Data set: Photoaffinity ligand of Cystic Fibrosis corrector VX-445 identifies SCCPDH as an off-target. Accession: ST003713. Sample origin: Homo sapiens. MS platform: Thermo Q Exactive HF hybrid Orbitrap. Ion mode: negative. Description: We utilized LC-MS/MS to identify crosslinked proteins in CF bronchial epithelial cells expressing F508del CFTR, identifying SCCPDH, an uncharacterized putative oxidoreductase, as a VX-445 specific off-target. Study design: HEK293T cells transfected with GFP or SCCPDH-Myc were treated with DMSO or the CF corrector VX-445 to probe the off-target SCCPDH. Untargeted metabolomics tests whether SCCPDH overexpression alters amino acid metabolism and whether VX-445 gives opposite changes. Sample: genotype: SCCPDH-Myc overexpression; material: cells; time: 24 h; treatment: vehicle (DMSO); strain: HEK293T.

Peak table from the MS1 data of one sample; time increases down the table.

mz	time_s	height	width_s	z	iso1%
101.024	390	3.6e4	9	-	-
143.034	390	2.9e4	8	-	-
217.030	390	7.9e4	8	1	7
242.052	390	6.1e4	8	-	-
146.923	391	2.5e4	17	-	-
146.923	394	2.4e4	4	-	-
541.129	396	2.7e4	6	-	-
514.673	396	4.8e4	6	2	50
116.920	397	2.4e4	28	-	-
129.975	397	4.3e4	40	-	-
211.001	398	6.0e4	8	1	7
101.933	399	4.6e4	53	-	-
115.920	400	2.0e5	23	-	-
261.073	401	2.8e4	5	-	-
144.923	402	1.6e5	32	-	-
146.923	402	2.5e4	5	-	-
185.022	403	2.9e4	5	-	-
245.043	405	2.4e4	6	-	-
146.923	406	2.4e4	8	-	-
134.894	408	4.2e4	20	-	-
207.931	409	2.5e4	43	-	-
146.938	409	4.1e4	42	-	-
325.066	409	3.6e4	4	1	13
303.084	410	9.8e4	4	1	13
146.965	410	6.3e4	20	-	-
118.923	413	3.8e4	28	-	-
266.037	414	2.6e4	3	-	-
229.987	414	2.6e4	10	-	-
198.049	414	2.0e5	6	1	5
215.039	414	4.4e4	3	-	-
351.101	414	4.1e4	3	-	-
436.165	415	3.9e4	4	1	16
99.926	415	1.0e5	27	-	-
545.253	416	3.5e4	6	-	-
173.926	416	1.1e5	5	-	-
676.324	416	2.8e4	5	1	24
314.043	416	2.8e4	6	-	-
99.926	417	1.0e5	7	-	-
131.065	417	9.9e4	2	-	-
339.008	417	2.5e4	19	-	-
107.025	417	5.3e4	93	-	-
171.946	418	1.1e5	8	-	-
523.271	418	3.5e4	6	-	-
208.072	418	2.5e4	8	-	-
654.342	419	6.9e4	5	-	-
785.412	419	4.5e4	4	1	34
170.962	419	2.6e4	5	-	-
261.132	419	1.6e5	6	1	8
392.201	419	7.9e4	6	1	13
78.959	419	1.8e5	1	-	-
226.083	419	9.9e4	5	-	-
261.064	419	3.5e4	6	-	-
207.937	419	2.9e4	4	-	-
152.996	419	3.3e4	13	-	-
112.051	420	1.6e5	9	-	-
131.058	420	3.5e4	6	-	-
124.007	420	4.7e4	4	-	-
274.974	421	4.0e4	5	-	-
134.864	421	3.8e4	4	-	-
132.867	421	6.7e4	5	-	-
226.995	421	3.0e4	11	-	-
105.019	421	5.2e4	7	-	-
504.194	421	2.6e4	3	-	-
305.023	421	2.4e4	8	-	-
373.124	421	4.7e4	3	-	-
635.265	421	3.9e4	3	1	27
176.998	421	3.3e4	9	-	-
115.003	421	3.0e4	6	-	-
118.926	421	2.4e4	4	-	-
242.055	422	6.0e4	4	-	-
337.044	422	3.4e4	6	-	-
373.010	422	3.4e4	22	-	-
341.004	422	3.3e4	30	-	-
138.970	422	2.8e4	4	-	-
526.176	422	2.5e4	3	-	-
233.930	422	2.4e4	7	-	-
187.941	422	2.2e5	5	-	-
92.996	422	9.6e4	11	-	-
191.019	422	5.4e4	5	-	-
185.006	422	5.1e4	6	-	-
134.894	422	5.0e4	16	-	-
241.010	422	4.1e4	10	-	-
217.013	422	3.5e4	7	-	-
308.998	422	3.2e4	19	-	-
299.016	422	2.8e4	7	-	-
134.865	422	2.7e4	4	-	-
194.988	422	2.5e4	10	-	-
485.117	423	4.3e4	3	-	-
285.001	423	3.7e4	7	-	-
128.035	423	2.5e4	7	-	-
232.935	423	3.9e4	5	-	-
351.009	423	3.0e4	16	-	-
232.932	423	8.4e4	6	-	-
264.037	423	8.2e4	4	-	-
188.942	423	2.9e4	5	-	-
360.072	423	7.2e4	5	1	15
235.003	423	5.6e4	7	-	-
229.937	423	3.9e4	7	-	-
317.007	423	3.7e4	8	-	-
252.994	423	3.5e4	8	-	-
349.013	423	3.1e4	7	-	-
186.934	423	2.9e4	5	-	-
209.004	423	2.9e4	11	-	-
597.110	424	3.2e4	2	-	-
349.084	424	2.2e5	4	1	9
287.052	424	1.6e5	5	1	11
220.988	424	4.7e4	7	-	-
211.910	424	3.2e4	4	-	-
305.079	424	3.0e4	6	-	-
331.023	424	2.7e4	6	-	-
249.019	424	2.6e4	7	-	-
390.871	424	2.4e4	9	-	-
202.997	424	8.1e4	7	-	-
371.066	424	6.6e4	5	-	-
472.064	424	4.5e4	3	-	-
497.173	424	2.9e4	4	-	-
193.907	424	1.1e5	5	-	-
178.884	424	8.9e4	4	-	-
302.052	424	7.7e4	5	1	13
251.913	424	6.1e4	4	-	-
188.981	424	5.5e4	7	-	-
190.951	424	4.7e4	4	-	-
267.010	424	4.4e4	7	-	-
334.971	424	3.9e4	4	-	-
265.929	424	3.0e4	7	-	-
334.998	424	2.7e4	7	-	-
381.019	424	2.5e4	7	-	-
138.984	425	6.1e4	6	-	-
367.004	425	2.5e4	9	-	-
210.910	425	2.4e5	5	-	-
399.010	425	2.6e4	9	-	-
244.960	425	1.5e5	6	-	-
196.894	425	4.3e4	5	-	-
356.952	425	6.1e4	4	-	-
216.853	425	3.3e4	7	-	-
490.927	425	2.4e4	3	-	-
378.934	426	4.1e4	5	-	-
468.945	426	2.5e4	4	-	-
312.947	426	2.6e4	5	-	-
178.972	427	7.6e4	9	-	-
217.119	428	3.1e4	6	-	-
100.933	430	2.5e5	8	-	-
434.215	430	2.9e4	5	1	25
91.030	432	2.4e4	5	-	-
144.923	433	1.2e5	13	-	-
118.923	433	3.0e4	10	-	-
127.051	433	7.3e4	5	1	6
171.946	434	3.7e4	8	-	-
173.926	434	2.4e4	13	-	-
347.075	436	2.9e4	6	-	-
374.094	436	4.4e4	4	1	14
192.033	436	4.9e4	6	-	-
430.157	437	7.8e4	4	1	18
146.965	437	5.6e4	17	-	-
231.098	438	1.3e5	4	-	-
252.025	438	4.9e4	7	-	-
203.028	438	2.0e5	4	-	-
215.103	438	4.5e4	5	-	-
355.020	438	3.1e4	15	-	-
217.013	438	3.0e4	4	-	-
304.984	438	2.9e4	6	-	-
259.982	438	3.3e4	6	-	-
200.973	439	1.1e5	10	-	-
400.131	439	6.1e4	7	1	16
159.077	439	4.4e4	4	-	-
84.009	439	2.9e4	17	-	-
390.871	439	2.7e4	15	-	-
176.009	439	7.2e4	10	-	-
237.109	439	6.8e4	4	-	-
409.079	439	5.8e4	5	-	-
325.997	439	2.9e4	6	-	-
155.975	439	2.8e4	7	-	-
553.128	439	2.4e4	5	-	-
202.997	439	7.7e4	13	-	-
217.976	439	5.0e4	9	-	-
410.087	439	4.6e4	6	-	-
327.005	439	3.7e4	8	-	-
185.006	439	3.7e4	13	-	-
337.034	439	3.4e4	7	-	-
332.032	439	3.4e4	5	-	-
412.087	439	3.3e4	6	-	-
170.990	439	2.2e5	13	-	-
96.970	439	1.3e5	36	-	-
378.037	439	9.3e4	5	-	-
259.979	439	6.4e4	6	-	-
245.095	439	4.7e4	4	-	-
230.043	439	3.0e4	5	-	-
256.985	439	2.9e4	7	-	-
173.092	440	1.4e5	2	1	9
302.021	440	7.3e4	6	-	-
304.079	440	6.7e4	5	1	18
323.013	440	3.5e4	14	-	-
130.992	440	3.3e4	14	-	-
128.996	440	2.5e4	14	-	-
465.018	440	2.4e4	15	-	-
72.009	440	5.4e4	6	-	-
240.021	440	5.1e4	4	-	-
119.047	440	3.8e4	5	-	-
262.973	440	2.7e4	8	-	-
229.937	440	2.6e4	13	-	-
